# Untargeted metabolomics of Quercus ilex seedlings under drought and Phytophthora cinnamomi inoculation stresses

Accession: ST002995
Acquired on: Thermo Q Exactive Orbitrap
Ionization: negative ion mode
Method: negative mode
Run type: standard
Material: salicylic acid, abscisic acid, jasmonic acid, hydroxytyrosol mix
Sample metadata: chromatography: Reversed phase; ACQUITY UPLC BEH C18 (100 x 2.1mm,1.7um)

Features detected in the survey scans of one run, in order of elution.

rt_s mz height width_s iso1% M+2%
535 113.011 1.8e5 15 - -
535 485.215 1.7e5 4 - -
535 113.002 1.4e5 11 - -
535 163.061 1.1e5 42 - -
535 142.996 9.7e4 127 - -
536 368.976 5.7e5 3 - -
536 357.921 2.1e5 76 - -
536 338.893 1.2e5 12 - -
536 264.924 1.1e5 26 - -
536 235.170 1.0e5 3 - -
536 402.895 9.9e4 14 - -
536 275.954 9.3e4 79 - -
537 113.571 1.2e5 114 - -
537 115.996 9.7e4 7 - -
537 113.555 5.7e5 3 - -
537 112.420 5.6e5 3 - -
537 334.869 1.5e5 297 - -
537 112.954 1.1e5 28 - -
537 248.977 8.7e4 48 - -
537 310.879 7.6e4 5 - -
538 113.013 1.6e5 5 - -
538 100.930 1.4e5 36 - -
538 114.949 1.1e5 14 - -
538 147.030 9.1e4 15 - -
538 210.916 8.1e4 13 - -
539 96.973 1.6e5 7 - -
540 128.035 8.0e4 14 - -
541 331.248 5.6e5 3 - -
541 116.933 1.5e5 16 - -
541 112.404 1.1e5 122 - -
541 157.012 1.1e5 62 - -
542 103.976 7.7e4 13 - -
542 180.862 9.4e4 10 - -
542 224.803 9.0e4 31 - -
542 190.891 8.9e4 5 - -
542 256.846 8.4e4 12 - -
543 114.934 1.0e6 355 - -
543 337.109 2.0e5 5 - -
543 268.868 2.0e5 50 - -
543 110.985 1.1e5 15 - -
